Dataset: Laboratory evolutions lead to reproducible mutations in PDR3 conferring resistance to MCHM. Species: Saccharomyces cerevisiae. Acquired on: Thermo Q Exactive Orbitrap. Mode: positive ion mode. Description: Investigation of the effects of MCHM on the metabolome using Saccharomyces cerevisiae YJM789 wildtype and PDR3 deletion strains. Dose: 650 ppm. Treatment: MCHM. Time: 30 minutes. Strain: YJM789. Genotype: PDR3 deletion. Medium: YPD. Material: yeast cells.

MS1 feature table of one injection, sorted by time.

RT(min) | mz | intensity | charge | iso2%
2.68 | 194.619 | 2.8e5 | - | -
2.68 | 361.208 | 2.4e5 | - | -
2.68 | 388.255 | 2.0e5 | - | -
2.68 | 208.635 | 1.7e5 | - | -
2.70 | 324.172 | 1.4e6 | - | -
2.70 | 432.246 | 1.2e6 | - | -
2.70 | 279.666 | 1.2e6 | - | -
2.70 | 644.337 | 1.0e6 | - | -
2.70 | 602.290 | 9.1e5 | - | -
2.70 | 232.603 | 8.8e5 | - | -
2.70 | 238.640 | 8.2e5 | - | -
2.70 | 554.305 | 8.1e5 | - | -
2.70 | 134.574 | 7.0e5 | - | -
2.70 | 143.118 | 5.5e5 | - | -
2.70 | 444.221 | 4.9e5 | - | -
2.70 | 230.630 | 4.2e5 | - | -
2.70 | 112.051 | 3.1e5 | - | -
2.70 | 246.134 | 2.8e5 | - | -
2.70 | 138.495 | 1.8e5 | - | -
2.70 | 130.522 | 1.8e5 | - | -
2.71 | 313.175 | 2.6e6 | 2 | -
2.71 | 263.653 | 1.3e6 | - | -
2.71 | 308.669 | 1.1e6 | - | -
2.71 | 313.630 | 7.1e5 | - | -
2.71 | 338.177 | 6.0e5 | - | -
2.71 | 625.342 | 5.5e5 | - | -
2.71 | 280.638 | 5.1e5 | - | -
2.71 | 245.648 | 4.8e5 | - | -
2.71 | 294.671 | 4.1e5 | - | -
2.73 | 187.624 | 2.2e6 | 2 | -
2.73 | 333.214 | 2.0e6 | 1 | -
2.73 | 151.097 | 1.8e6 | - | -
2.73 | 324.154 | 1.5e6 | - | -
2.73 | 597.336 | 1.4e6 | 1 | -
2.73 | 342.177 | 1.3e6 | - | -
2.73 | 350.685 | 1.1e6 | - | -
2.73 | 202.629 | 8.1e5 | - | -
2.73 | 107.554 | 7.3e5 | - | -
2.73 | 216.135 | 5.8e5 | - | -
2.73 | 223.142 | 5.6e5 | - | -
2.73 | 195.111 | 4.0e5 | - | -
2.73 | 259.140 | 3.9e5 | - | -
2.73 | 265.140 | 3.4e5 | - | -
2.73 | 158.105 | 3.4e5 | - | -
2.73 | 284.548 | 2.7e5 | - | -
2.74 | 145.577 | 2.6e6 | - | -
2.74 | 446.736 | 2.0e6 | 2 | -
2.74 | 322.181 | 1.2e6 | - | -
2.74 | 400.231 | 1.2e6 | - | -
2.74 | 129.066 | 1.1e6 | - | -
2.74 | 123.582 | 1.1e6 | - | -
2.74 | 193.624 | 8.9e5 | - | -
2.74 | 229.130 | 7.8e5 | - | -
2.74 | 196.095 | 7.2e5 | - | -
2.74 | 181.108 | 7.1e5 | - | -
2.74 | 220.113 | 6.7e5 | - | -
2.74 | 236.150 | 6.6e5 | - | -
2.74 | 198.106 | 6.3e5 | - | -
2.74 | 690.345 | 6.2e5 | - | -
2.74 | 245.137 | 5.8e5 | - | -
2.74 | 139.098 | 4.8e5 | - | -
2.74 | 214.096 | 4.7e5 | - | -
2.74 | 231.140 | 4.5e5 | - | -
2.74 | 260.142 | 4.1e5 | - | -
2.74 | 202.624 | 3.9e5 | - | -
2.74 | 440.238 | 3.8e5 | - | -
2.74 | 224.642 | 3.4e5 | - | -
2.75 | 321.185 | 2.7e6 | - | -
2.75 | 290.146 | 2.3e6 | - | -
2.75 | 301.187 | 1.4e6 | - | -
2.75 | 193.611 | 1.3e6 | - | -
2.75 | 270.120 | 1.2e6 | - | -
2.75 | 221.624 | 1.2e6 | - | -
2.75 | 128.068 | 9.4e5 | - | -
2.75 | 288.653 | 9.1e5 | - | -
2.75 | 308.177 | 8.4e5 | - | -
2.75 | 257.143 | 8.1e5 | - | -
2.75 | 229.143 | 6.1e5 | - | -
2.75 | 381.693 | 5.8e5 | - | -
2.75 | 431.215 | 5.3e5 | - | -
2.75 | 340.180 | 5.3e5 | - | -
2.75 | 267.150 | 5.0e5 | - | -
2.75 | 273.648 | 3.8e5 | - | -
2.75 | 259.153 | 3.7e5 | - | -
2.75 | 245.629 | 2.8e5 | - | -
2.75 | 272.021 | 2.5e5 | - | -
2.77 | 195.621 | 2.2e6 | - | -
2.77 | 130.092 | 1.5e6 | - | -
2.77 | 414.222 | 1.2e6 | - | -
2.77 | 131.574 | 1.2e6 | - | -
2.77 | 400.219 | 8.9e5 | 2 | -
2.77 | 215.127 | 7.7e5 | - | -
2.77 | 252.145 | 7.3e5 | - | -
2.77 | 272.658 | 6.7e5 | - | -
2.77 | 634.320 | 6.4e5 | - | -
2.77 | 287.664 | 5.5e5 | - | -
2.77 | 399.216 | 3.1e5 | - | -
2.77 | 103.071 | 1.9e5 | - | -
2.78 | 456.233 | 2.4e6 | 2 | -
2.78 | 231.632 | 1.3e6 | - | -
